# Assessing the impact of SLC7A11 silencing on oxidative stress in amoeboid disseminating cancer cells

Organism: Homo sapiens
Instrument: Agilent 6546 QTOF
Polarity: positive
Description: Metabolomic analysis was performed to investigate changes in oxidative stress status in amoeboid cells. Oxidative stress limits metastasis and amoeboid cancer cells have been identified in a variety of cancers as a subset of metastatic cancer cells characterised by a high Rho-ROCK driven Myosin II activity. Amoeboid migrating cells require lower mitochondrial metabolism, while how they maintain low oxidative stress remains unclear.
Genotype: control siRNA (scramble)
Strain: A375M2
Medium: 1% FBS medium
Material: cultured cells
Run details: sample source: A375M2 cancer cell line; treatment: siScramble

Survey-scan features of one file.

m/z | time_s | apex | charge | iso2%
1082.813 | 742 | 1.2e4 | - | -
934.918 | 742 | 7.4e3 | - | -
925.910 | 742 | 6.9e3 | - | -
916.837 | 742 | 6.1e3 | - | -
1071.619 | 742 | 5.6e3 | - | -
994.492 | 743 | 7.0e3 | - | -
1012.655 | 743 | 6.7e3 | - | -
482.268 | 745 | 2.4e4 | - | -
460.286 | 745 | 2.0e4 | - | -
296.157 | 745 | 1.2e4 | - | -
934.838 | 745 | 6.1e3 | - | -
229.139 | 746 | 2.5e4 | - | -
1136.714 | 746 | 1.3e4 | - | -
945.665 | 746 | 8.3e3 | - | -
1026.243 | 746 | 7.4e3 | - | -
1135.474 | 746 | 7.3e3 | - | -
1059.823 | 746 | 6.4e3 | - | -
1031.326 | 746 | 5.8e3 | - | -
929.943 | 747 | 1.7e4 | - | -
931.758 | 747 | 1.5e4 | - | -
1141.033 | 747 | 1.3e4 | - | -
1155.917 | 747 | 1.2e4 | - | -
1157.917 | 747 | 1.2e4 | - | -
1282.535 | 747 | 1.2e4 | 2 | -
1485.189 | 747 | 1.1e4 | - | -
1026.434 | 747 | 1.1e4 | 2 | -
1140.146 | 747 | 1.1e4 | 1 | -
1140.031 | 747 | 1.0e4 | 1 | -
1143.143 | 747 | 9.6e3 | - | -
1160.686 | 747 | 9.0e3 | - | -
1277.291 | 747 | 8.9e3 | - | -
945.478 | 747 | 8.7e3 | - | -
1042.630 | 747 | 8.6e3 | - | -
945.577 | 747 | 8.6e3 | - | -
1042.532 | 747 | 8.5e3 | - | -
945.756 | 747 | 8.2e3 | - | -
930.124 | 747 | 8.2e3 | - | -
1040.538 | 747 | 8.1e3 | - | -
1281.035 | 747 | 7.9e3 | - | -
933.392 | 747 | 7.7e3 | - | -
1138.036 | 747 | 7.6e3 | 3 | -
1282.797 | 747 | 7.6e3 | 2 | -
1305.403 | 747 | 7.4e3 | - | -
1135.959 | 747 | 7.2e3 | - | -
1160.485 | 747 | 6.7e3 | - | -
1463.613 | 747 | 6.6e3 | - | -
1156.154 | 747 | 6.6e3 | - | -
1142.480 | 747 | 6.6e3 | - | -
1182.467 | 747 | 6.2e3 | - | -
1145.578 | 747 | 5.6e3 | - | -
176.141 | 748 | 2.6e4 | - | -
322.177 | 748 | 2.3e4 | - | -
1024.633 | 748 | 2.2e4 | - | -
1460.187 | 748 | 2.1e4 | - | -
1460.335 | 748 | 1.9e4 | - | -
1280.543 | 748 | 1.8e4 | - | -
1299.786 | 748 | 1.8e4 | 2 | -
929.397 | 748 | 1.8e4 | - | -
1138.146 | 748 | 1.7e4 | 3 | -
1022.250 | 748 | 1.6e4 | - | -
931.853 | 748 | 1.5e4 | - | -
1155.361 | 748 | 1.5e4 | 3 | -
1155.813 | 748 | 1.4e4 | - | -
1140.806 | 748 | 1.4e4 | - | -
1039.930 | 748 | 1.3e4 | 2 | -
1042.332 | 748 | 1.3e4 | - | -
1282.783 | 748 | 1.2e4 | 2 | -
1042.228 | 748 | 1.1e4 | - | -
1300.282 | 748 | 1.1e4 | - | -
852.199 | 748 | 1.1e4 | - | -
1485.607 | 748 | 1.1e4 | - | -
1159.816 | 748 | 1.1e4 | - | -
1025.135 | 748 | 1.1e4 | - | -
1304.652 | 748 | 1.1e4 | 1 | -
1322.028 | 748 | 1.0e4 | - | -
1460.747 | 748 | 1.0e4 | - | -
1321.902 | 748 | 9.5e3 | - | -
1280.295 | 748 | 9.2e3 | 2 | -
1321.781 | 748 | 9.1e3 | - | -
1488.470 | 748 | 9.0e3 | - | -
1304.410 | 748 | 9.0e3 | 2 | -
1302.527 | 748 | 8.9e3 | - | -
1299.410 | 748 | 8.9e3 | 2 | -
1485.752 | 748 | 8.9e3 | - | -
1282.661 | 748 | 8.9e3 | 2 | -
1160.582 | 748 | 8.5e3 | - | -
947.572 | 748 | 8.4e3 | - | -
1174.918 | 748 | 8.3e3 | - | -
852.533 | 748 | 8.0e3 | - | -
1040.527 | 748 | 7.4e3 | - | -
1042.442 | 748 | 7.3e3 | - | -
1175.136 | 748 | 7.0e3 | - | -
855.277 | 748 | 6.9e3 | - | -
1308.033 | 748 | 6.9e3 | - | -
1039.731 | 748 | 6.8e3 | 2 | -
1488.749 | 748 | 6.7e3 | - | -
1286.164 | 748 | 6.7e3 | - | -
1485.770 | 748 | 6.7e3 | - | -
1136.313 | 748 | 6.4e3 | - | -
1022.676 | 748 | 6.3e3 | - | -
1322.038 | 748 | 6.0e3 | - | -
1465.753 | 748 | 6.0e3 | - | -
1142.588 | 748 | 6.0e3 | 3 | -
1459.769 | 748 | 6.0e3 | - | -
1485.044 | 748 | 5.8e3 | - | -
1024.834 | 749 | 2.1e4 | - | -
1460.476 | 749 | 2.0e4 | - | -
1024.934 | 749 | 2.0e4 | - | -
1022.936 | 749 | 1.9e4 | - | -
1155.588 | 749 | 1.8e4 | - | -
1022.133 | 749 | 1.8e4 | - | -
1299.663 | 749 | 1.8e4 | 2 | -
1460.045 | 749 | 1.7e4 | - | -
1138.258 | 749 | 1.6e4 | 3 | -
1135.594 | 749 | 1.6e4 | 1 | -
931.668 | 749 | 1.6e4 | - | -
1460.616 | 749 | 1.6e4 | - | -
1277.416 | 749 | 1.6e4 | 1 | -
350.168 | 749 | 1.5e4 | - | -
852.284 | 749 | 1.2e4 | - | -
852.118 | 749 | 1.2e4 | 3 | -
929.305 | 749 | 1.2e4 | - | -
1302.659 | 749 | 1.2e4 | - | -
1159.802 | 749 | 1.2e4 | - | -
1140.253 | 749 | 1.2e4 | 3 | -
930.037 | 749 | 1.1e4 | - | -
1299.529 | 749 | 1.1e4 | 2 | -
1155.929 | 749 | 1.1e4 | - | -
1460.767 | 749 | 1.1e4 | - | -
1024.331 | 749 | 1.0e4 | - | -
1140.476 | 749 | 1.0e4 | 3 | -
1143.250 | 749 | 9.7e3 | - | -
1160.361 | 749 | 9.6e3 | - | -
1026.827 | 749 | 9.4e3 | - | -
1157.814 | 749 | 9.3e3 | 3 | -
1159.697 | 749 | 9.2e3 | 3 | -
1029.128 | 749 | 9.1e3 | - | -
1157.694 | 749 | 9.1e3 | 3 | -
1463.472 | 749 | 9.1e3 | - | -
1283.410 | 749 | 9.0e3 | - | -
305.110 | 749 | 9.0e3 | - | -
1282.421 | 749 | 8.6e3 | 2 | -
1044.323 | 749 | 8.6e3 | - | -
1025.237 | 749 | 8.5e3 | - | -
931.941 | 749 | 8.4e3 | - | -
1157.929 | 749 | 8.4e3 | 3 | -
1157.707 | 749 | 8.3e3 | 3 | -
1159.583 | 749 | 8.3e3 | 3 | -
1022.031 | 749 | 8.1e3 | - | -
1043.826 | 749 | 8.1e3 | 2 | -
1305.148 | 749 | 8.1e3 | - | -
1026.030 | 749 | 7.9e3 | 2 | -
1302.911 | 749 | 7.9e3 | - | -
1044.126 | 749 | 7.8e3 | 2 | -
1304.279 | 749 | 7.5e3 | 2 | -
1162.804 | 749 | 7.4e3 | - | -
1300.304 | 749 | 7.4e3 | - | -
1307.405 | 749 | 7.4e3 | 2 | -
1326.770 | 749 | 7.4e3 | - | -
933.300 | 749 | 7.3e3 | - | -
1164.798 | 749 | 7.2e3 | - | -
1044.027 | 749 | 7.2e3 | 2 | -
1164.687 | 749 | 6.8e3 | - | -
1029.032 | 749 | 6.8e3 | - | -
1305.279 | 749 | 6.7e3 | - | -
945.847 | 749 | 6.7e3 | - | -
1285.539 | 749 | 6.6e3 | 2 | -
932.029 | 749 | 6.5e3 | - | -
1488.611 | 749 | 6.3e3 | - | -
1046.134 | 749 | 6.3e3 | 2 | -
1060.019 | 749 | 5.9e3 | - | -
1179.911 | 749 | 5.8e3 | - | -
588.821 | 749 | 5.7e3 | - | -
1278.292 | 750 | 2.6e4 | - | -
929.760 | 750 | 2.6e4 | - | -
929.852 | 750 | 2.3e4 | - | -
1024.534 | 750 | 2.2e4 | 2 | -
1460.328 | 750 | 2.1e4 | - | -
931.580 | 750 | 2.0e4 | - | -
1040.130 | 750 | 1.7e4 | - | -
1300.155 | 750 | 1.6e4 | - | -
1280.662 | 750 | 1.6e4 | - | -
1485.337 | 750 | 1.3e4 | - | -
1459.904 | 750 | 1.3e4 | 1 | -
1299.540 | 750 | 1.2e4 | 2 | -
1280.411 | 750 | 1.2e4 | 2 | -
1485.470 | 750 | 1.2e4 | - | -
931.487 | 750 | 1.1e4 | - | -
1042.427 | 750 | 1.1e4 | - | -
1040.140 | 750 | 1.1e4 | - | -
1304.526 | 750 | 1.1e4 | 2 | -
1304.544 | 750 | 1.0e4 | 2 | -
1304.663 | 750 | 9.9e3 | 1 | -
1304.783 | 750 | 9.4e3 | - | -
1140.367 | 750 | 9.0e3 | 3 | -
1463.333 | 750 | 8.8e3 | - | -
1157.800 | 750 | 8.5e3 | 3 | -
1026.228 | 750 | 8.5e3 | 2 | -
1042.133 | 750 | 8.3e3 | - | -
1026.124 | 750 | 8.3e3 | 2 | -
